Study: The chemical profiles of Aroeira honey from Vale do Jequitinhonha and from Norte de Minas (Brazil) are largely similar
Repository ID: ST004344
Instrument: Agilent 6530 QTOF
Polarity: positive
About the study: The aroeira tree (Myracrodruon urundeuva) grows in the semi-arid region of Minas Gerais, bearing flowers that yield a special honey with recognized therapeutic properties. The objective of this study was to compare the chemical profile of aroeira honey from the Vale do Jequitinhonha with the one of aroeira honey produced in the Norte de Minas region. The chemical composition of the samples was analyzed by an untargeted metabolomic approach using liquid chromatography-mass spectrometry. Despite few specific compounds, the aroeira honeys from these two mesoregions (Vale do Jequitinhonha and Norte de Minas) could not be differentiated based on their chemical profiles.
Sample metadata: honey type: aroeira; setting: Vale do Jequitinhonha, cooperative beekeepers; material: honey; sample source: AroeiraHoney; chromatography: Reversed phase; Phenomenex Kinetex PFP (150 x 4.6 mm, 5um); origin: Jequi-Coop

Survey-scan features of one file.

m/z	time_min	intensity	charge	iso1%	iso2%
381.145	2.14	2.7e3	1	30	-
250.088	2.14	1.4e3	-	-	-
138.964	2.14	3.4e3	-	-	-
140.957	2.14	2.3e3	-	-	-
127.040	2.14	1.4e3	-	-	-
271.207	2.14	1.1e3	-	-	-
129.055	2.16	1.4e3	-	-	-
111.044	2.16	1.4e3	-	-	-
331.320	2.16	1.2e3	-	-	-
241.945	2.17	1.7e3	-	-	-
392.287	2.17	1.4e3	-	-	-
371.313	2.17	1.1e3	-	-	-
118.087	2.18	2.3e3	-	-	-
244.942	2.18	1.8e3	-	-	-
371.318	2.18	1.2e3	-	-	-
203.053	2.20	2.1e3	-	-	-
353.303	2.20	1.1e3	-	-	-
130.008	2.21	1.4e3	-	-	-
369.278	2.23	1.6e3	-	-	-
248.873	2.23	1.3e3	-	-	-
318.120	2.23	1.3e3	-	-	-
430.245	2.24	4.1e3	-	-	-
258.899	2.24	3.3e3	-	-	-
190.913	2.24	2.9e3	-	-	-
282.817	2.24	1.8e3	-	-	-
510.782	2.24	1.5e3	-	-	-
116.890	2.24	1.2e3	-	-	-
212.851	2.25	3.1e3	-	-	-
124.923	2.25	3.1e3	-	-	-
280.819	2.25	3.1e3	-	-	-
266.843	2.25	2.5e3	-	-	-
292.848	2.25	2.3e3	-	-	-
208.884	2.25	1.6e3	-	-	-
442.796	2.25	1.6e3	-	-	-
326.815	2.25	1.1e3	-	-	-
400.171	2.25	1.1e3	-	-	-
409.272	2.26	3.7e3	1	27	19
431.241	2.26	1.8e3	-	-	-
457.271	2.27	2.3e3	-	-	-
202.068	2.28	2.7e3	-	-	-
413.266	2.29	4.2e3	-	-	-
109.944	2.29	2.4e3	-	-	-
122.096	2.29	2.3e3	-	-	-
356.085	2.29	1.5e3	-	-	-
288.108	2.30	3.0e3	-	-	-
138.964	2.30	2.7e3	-	-	-
122.967	2.30	1.9e3	-	-	-
120.953	2.30	1.7e3	-	-	-
104.009	2.30	1.3e3	-	-	-
297.240	2.30	1.3e3	-	-	-
107.069	2.30	1.2e3	-	-	-
175.118	2.30	1.0e3	-	-	-
224.113	2.30	4.3e3	-	-	-
176.093	2.30	2.5e3	-	-	-
236.112	2.30	2.1e3	-	-	-
294.119	2.30	2.0e3	-	-	-
244.941	2.30	1.5e3	-	-	-
340.113	2.30	1.2e3	-	-	-
148.099	2.30	1.1e3	-	-	-
156.076	2.31	2.6e3	-	-	-
256.129	2.31	2.6e3	-	-	-
480.182	2.31	2.0e3	-	-	-
176.092	2.31	2.0e3	-	-	-
312.129	2.31	2.0e3	-	-	-
100.932	2.31	1.6e3	-	-	-
190.097	2.31	1.3e3	-	-	-
329.173	2.31	1.1e3	-	-	-
134.893	2.31	1.0e3	-	-	-
504.192	2.32	4.1e3	1	34	-
136.931	2.32	3.6e3	-	-	-
391.285	2.32	1.8e3	1	28	-
170.081	2.32	1.5e3	-	-	-
166.960	2.32	1.5e3	-	-	-
118.920	2.33	2.8e3	-	-	-
131.930	2.33	2.6e3	-	-	-
140.959	2.33	1.4e3	-	-	-
125.035	2.33	1.3e3	-	-	-
112.956	2.33	1.2e3	-	-	-
146.081	2.34	2.9e3	-	-	-
128.071	2.34	1.2e3	-	-	-
152.903	2.34	1.2e3	-	-	-
116.976	2.35	4.8e3	-	-	-
152.071	2.35	2.2e3	-	-	-
118.086	2.35	2.1e3	-	-	-
113.964	2.35	1.8e3	-	-	-
404.094	2.35	1.4e3	-	-	-
353.304	2.35	1.2e3	-	-	-
249.046	2.36	3.4e3	-	-	-
265.140	2.36	3.1e3	-	-	-
251.035	2.36	2.4e3	-	-	-
128.951	2.36	2.0e3	-	-	-
225.036	2.36	1.3e3	-	-	-
280.996	2.36	4.6e3	-	-	-
169.008	2.36	3.2e3	-	-	-
247.130	2.36	2.5e3	-	-	-
301.016	2.36	2.3e3	-	-	-
254.996	2.36	2.0e3	-	-	-
331.114	2.36	1.7e3	-	-	-
279.159	2.36	1.3e3	-	-	-
279.039	2.37	4.5e3	-	-	-
274.091	2.37	3.6e3	-	-	-
232.129	2.37	3.1e3	-	-	-
220.115	2.37	3.0e3	-	-	-
316.995	2.37	2.7e3	-	-	-
231.099	2.37	2.5e3	-	-	-
220.081	2.37	2.1e3	-	-	-
314.136	2.37	1.9e3	-	-	-
405.099	2.37	1.9e3	-	-	-
348.128	2.37	1.8e3	-	-	-
142.946	2.37	1.7e3	-	-	-
419.081	2.37	1.6e3	-	-	-
229.119	2.37	1.5e3	-	-	-
313.103	2.37	1.3e3	-	-	-
436.144	2.37	1.2e3	-	-	-
452.113	2.37	1.2e3	-	-	-
130.993	2.37	1.2e3	-	-	-
144.981	2.37	1.2e3	-	-	-
262.129	2.38	4.4e3	-	-	-
451.032	2.38	4.3e3	-	-	-
471.184	2.38	3.6e3	-	-	-
190.107	2.38	3.3e3	-	-	-
497.059	2.38	3.3e3	-	-	-
437.056	2.38	3.0e3	-	-	-
244.117	2.38	2.5e3	-	-	-
124.991	2.38	2.5e3	-	-	-
453.030	2.38	2.4e3	-	-	-
140.963	2.38	1.8e3	-	-	-
368.155	2.38	1.5e3	-	-	-
139.050	2.38	1.5e3	-	-	-
412.180	2.38	1.3e3	-	-	-
167.031	2.38	1.2e3	-	-	-
394.171	2.38	1.2e3	-	-	-
202.073	2.38	1.1e3	-	-	-
307.061	2.39	4.4e3	-	-	-
114.948	2.39	4.4e3	-	-	-
187.018	2.39	3.8e3	-	-	-
216.980	2.39	3.1e3	-	-	-
325.073	2.39	3.0e3	-	-	-
229.030	2.39	2.8e3	-	-	-
263.068	2.39	2.7e3	-	-	-
114.092	2.39	2.6e3	-	-	-
126.948	2.39	2.4e3	-	-	-
174.076	2.39	2.2e3	-	-	-
332.967	2.39	2.2e3	-	-	-
126.970	2.39	2.2e3	-	-	-
307.015	2.39	2.2e3	-	-	-
185.026	2.39	2.1e3	-	-	-
252.144	2.39	1.8e3	-	-	-
330.118	2.39	1.7e3	-	-	-
104.071	2.39	1.6e3	-	-	-
202.109	2.39	1.6e3	-	-	-
363.176	2.39	1.5e3	-	-	-
410.166	2.39	1.5e3	-	-	-
216.123	2.39	1.4e3	-	-	-
458.186	2.39	1.4e3	-	-	-
189.016	2.39	1.3e3	-	-	-
153.031	2.39	1.0e3	-	-	-
161.028	2.40	4.7e3	-	-	-
234.990	2.40	4.0e3	-	-	-
494.200	2.40	3.2e3	-	-	-
397.072	2.40	2.9e3	-	-	-
155.024	2.40	2.7e3	-	-	-
432.171	2.40	2.6e3	-	-	-
152.024	2.40	2.1e3	-	-	-
405.048	2.40	2.1e3	-	-	-
449.002	2.40	1.8e3	-	-	-
112.041	2.40	1.8e3	-	-	-
205.030	2.40	1.7e3	-	-	-
241.028	2.40	1.6e3	-	-	-
217.155	2.40	1.6e3	-	-	-
173.028	2.40	1.5e3	-	-	-
172.975	2.40	1.4e3	-	-	-
169.027	2.40	1.4e3	-	-	-
396.151	2.40	1.2e3	-	-	-
547.146	2.41	4.6e3	-	-	-
191.541	2.41	4.3e3	-	-	-
247.039	2.41	3.8e3	-	-	-
260.108	2.41	3.4e3	-	-	-
273.081	2.41	3.2e3	-	-	-
147.076	2.41	2.7e3	-	-	-
199.034	2.41	2.7e3	-	-	-
433.020	2.41	2.4e3	-	-	-
245.054	2.41	2.3e3	-	-	-
268.103	2.41	2.3e3	-	-	-
759.162	2.41	2.2e3	-	-	-
280.058	2.41	2.0e3	-	-	-
183.052	2.41	1.7e3	-	-	-
349.070	2.41	1.5e3	-	-	-
567.104	2.41	1.2e3	-	-	-
776.235	2.41	4.7e3	1	25	-
525.161	2.41	4.3e3	2	54	-
542.154	2.41	4.0e3	-	-	-
295.114	2.41	3.5e3	-	-	-
614.683	2.41	3.3e3	2	48	-
261.029	2.41	3.2e3	-	-	-
622.172	2.41	3.1e3	-	-	-
695.708	2.41	2.3e3	-	-	-
172.061	2.41	2.0e3	-	-	-
167.997	2.41	1.9e3	-	-	-
611.056	2.41	1.7e3	-	-	-
729.158	2.41	1.6e3	-	-	-
369.085	2.41	1.5e3	-	-	-
170.082	2.41	1.4e3	-	-	-
773.105	2.42	2.0e3	-	-	-
290.159	2.42	1.8e3	-	-	-
140.025	2.42	1.7e3	-	-	-
270.065	2.43	3.6e3	-	-	-
132.065	2.43	3.6e3	-	-	-
649.219	2.43	2.6e3	1	44	-
487.168	2.44	2.7e3	-	-	-
140.986	2.44	1.8e3	-	-	-
110.013	2.44	1.7e3	-	-	-
811.270	2.44	1.5e3	-	-	-
938.285	2.44	1.5e3	-	-	-
973.325	2.44	1.1e3	-	-	-
198.969	2.46	2.0e3	-	-	-
365.058	2.46	2.0e3	-	-	-
252.109	2.46	1.9e3	-	-	-
152.987	2.46	1.8e3	-	-	-
194.053	2.46	1.4e3	-	-	-
491.138	2.46	4.7e3	1	27	-
272.567	2.46	4.2e3	-	-	-
434.620	2.46	2.3e3	-	-	-
120.065	2.46	2.2e3	-	-	-
148.060	2.46	2.0e3	-	-	-
173.030	2.46	2.0e3	-	-	-
280.051	2.46	2.0e3	-	-	-
345.103	2.46	1.9e3	-	-	-
167.029	2.46	1.6e3	-	-	-
105.070	2.46	1.6e3	-	-	-
157.012	2.46	1.1e3	-	-	-
489.100	2.47	4.6e3	-	-	-
256.082	2.47	4.1e3	-	-	-
311.075	2.47	3.6e3	-	-	-
364.081	2.47	3.4e3	-	-	-
414.163	2.47	3.2e3	-	-	-
282.073	2.47	2.9e3	-	-	-
113.023	2.47	2.8e3	-	-	-
264.078	2.47	2.7e3	-	-	-
133.062	2.47	2.6e3	-	-	-
469.165	2.47	1.7e3	-	-	-
245.112	2.47	1.6e3	-	-	-
379.033	2.47	1.6e3	-	-	-
344.088	2.47	1.6e3	-	-	-
565.174	2.47	1.5e3	-	-	-
442.105	2.47	1.4e3	-	-	-
920.276	2.47	1.3e3	1	83	-
396.151	2.47	1.3e3	-	-	-
576.212	2.47	1.3e3	-	-	-
241.117	2.47	1.1e3	-	-	-
131.016	2.47	1.1e3	-	-	-
153.055	2.48	4.5e3	-	-	-
125.024	2.48	4.5e3	-	-	-
259.086	2.48	4.4e3	-	-	-
107.050	2.48	4.3e3	-	-	-
119.049	2.48	4.0e3	-	-	-
515.146	2.48	3.9e3	-	-	-
121.064	2.48	3.2e3	-	-	-
182.997	2.48	2.9e3	-	-	-
183.063	2.48	2.6e3	-	-	-
125.060	2.48	2.3e3	-	-	-
143.034	2.48	2.3e3	-	-	-
307.012	2.48	2.3e3	-	-	-
630.225	2.48	2.3e3	-	-	-
208.064	2.48	2.3e3	-	-	-
369.117	2.48	2.1e3	-	-	-
103.039	2.48	1.8e3	-	-	-
677.196	2.48	1.6e3	2	59	-
157.051	2.48	1.5e3	-	-	-
425.117	2.48	1.4e3	-	-	-
891.298	2.48	1.4e3	-	-	-
775.249	2.48	1.2e3	-	-	-
685.194	2.48	1.2e3	-	-	-
201.075	2.48	1.1e3	-	-	-
453.093	2.48	1.1e3	-	-	-
156.067	2.48	1.0e3	-	-	-
161.061	2.49	4.6e3	-	-	-
137.060	2.49	4.5e3	-	-	-
189.055	2.49	4.5e3	-	-	-
155.028	2.49	4.4e3	-	-	-
757.240	2.49	4.3e3	1	44	29
567.193	2.49	4.2e3	1	33	-
559.166	2.49	3.8e3	-	-	-
121.029	2.49	3.6e3	-	-	-
729.246	2.49	3.4e3	1	36	-
179.070	2.49	3.2e3	-	-	-
137.022	2.49	3.2e3	-	-	-
141.055	2.49	2.9e3	-	-	-
243.087	2.49	2.8e3	-	-	-
361.082	2.49	2.6e3	-	-	-
213.079	2.49	2.4e3	-	-	-
131.050	2.49	2.2e3	-	-	-
613.197	2.49	2.1e3	-	-	-
166.056	2.49	1.9e3	-	-	-
351.108	2.49	1.8e3	-	-	-
797.235	2.49	1.7e3	-	-	-
919.293	2.49	1.7e3	-	-	-
218.102	2.49	1.6e3	-	-	-
523.138	2.49	1.6e3	-	-	-
455.118	2.49	1.6e3	-	-	-
405.137	2.49	1.5e3	-	-	-
721.221	2.49	1.4e3	-	-	-
167.072	2.49	1.4e3	-	-	-
667.248	2.49	1.3e3	-	-	-
545.140	2.49	1.3e3	-	-	-
159.077	2.49	1.2e3	-	-	-
100.048	2.49	1.2e3	-	-	-
179.033	2.49	1.1e3	-	-	-
197.082	2.49	1.1e3	-	-	-
403.124	2.50	4.2e3	-	-	-
101.023	2.50	4.2e3	-	-	-
291.039	2.50	3.7e3	-	-	-
901.280	2.50	3.3e3	1	34	-
186.077	2.50	3.0e3	-	-	-
129.053	2.50	2.8e3	-	-	-
132.103	2.50	2.5e3	-	-	-
146.024	2.50	2.4e3	-	-	-
114.056	2.50	2.3e3	-	-	-
486.181	2.50	2.2e3	-	-	-
175.038	2.50	1.7e3	-	-	-
111.008	2.50	1.6e3	-	-	-
333.091	2.50	1.5e3	-	-	-
187.060	2.50	1.5e3	-	-	-
200.091	2.50	1.5e3	-	-	-
1063.337	2.50	1.4e3	-	-	-
453.168	2.50	1.3e3	-	-	-
649.127	2.50	1.3e3	-	-	-
196.066	2.50	1.2e3	-	-	-
387.128	2.50	1.1e3	-	-	-
255.096	2.51	2.9e3	-	-	-
117.055	2.51	2.3e3	-	-	-
217.052	2.51	1.8e3	-	-	-
631.216	2.51	1.0e3	-	-	-
666.246	2.52	4.3e3	-	-	-
276.108	2.52	3.3e3	-	-	-
653.190	2.52	1.9e3	-	-	-
421.137	2.52	1.6e3	-	-	-
828.297	2.52	1.2e3	-	-	-
1172.355	2.52	1.3e3	-	-	-
1157.358	2.53	2.8e3	1	50	46
230.102	2.53	2.7e3	-	-	-
1319.410	2.53	1.9e3	1	56	52
688.182	2.53	1.4e3	-	-	-
1481.469	2.53	1.3e3	-	-	-
506.197	2.53	1.2e3	-	-	-
202.073	2.53	1.1e3	-	-	-
296.134	2.54	2.9e3	-	-	-
1015.305	2.54	1.2e3	-	-	-
1013.318	2.55	3.6e3	-	-	-
242.103	2.55	2.8e3	-	-	-
1011.297	2.55	1.4e3	-	-	-
1175.370	2.55	1.4e3	-	-	-
1091.327	2.55	1.3e3	2	116	-
412.184	2.55	1.3e3	-	-	-
758.223	2.55	1.2e3	-	-	-
180.087	2.56	4.3e3	-	-	-
216.123	2.56	3.5e3	-	-	-
522.203	2.56	2.8e3	-	-	-
234.134	2.56	2.6e3	-	-	-
214.107	2.56	2.3e3	-	-	-
1010.305	2.56	2.0e3	2	103	-
622.668	2.56	1.6e3	-	-	-
286.092	2.56	1.5e3	-	-	-
228.088	2.56	1.5e3	-	-	-
202.108	2.56	1.4e3	-	-	-
1181.362	2.56	1.4e3	-	-	-
678.209	2.56	1.4e3	-	-	-
723.187	2.56	1.4e3	-	-	-
301.051	2.56	1.3e3	-	-	-
1001.304	2.56	1.2e3	-	-	-
320.144	2.56	1.2e3	-	-	-
613.666	2.56	1.2e3	-	-	-
302.133	2.56	1.2e3	-	-	-
1343.416	2.56	1.1e3	-	-	-
241.029	2.56	1.1e3	-	-	-
374.167	2.57	3.9e3	-	-	-
185.042	2.57	3.7e3	-	-	-
694.191	2.57	2.0e3	2	61	-
853.259	2.57	2.0e3	-	-	-
946.274	2.57	1.9e3	-	-	-
308.130	2.57	1.8e3	-	-	-
369.032	2.57	1.7e3	-	-	-
856.244	2.57	1.6e3	2	70	-
338.158	2.57	1.5e3	-	-	-
275.073	2.57	1.4e3	-	-	-
198.103	2.57	1.4e3	-	-	-
486.186	2.57	1.3e3	-	-	-
721.147	2.57	1.3e3	-	-	-
1172.864	2.57	1.2e3	2	76	-
104.140	2.57	1.1e3	-	-	-
1108.326	2.57	1.1e3	2	95	-
937.269	2.57	1.1e3	-	-	-
938.287	2.57	4.3e3	2	81	-
686.202	2.57	4.1e3	2	75	-
739.160	2.57	3.8e3	1	41	-
259.108	2.57	3.0e3	-	-	-
186.968	2.57	2.9e3	-	-	-
848.254	2.57	2.7e3	2	70	-
210.077	2.57	2.2e3	-	-	-
929.283	2.57	2.2e3	2	83	-
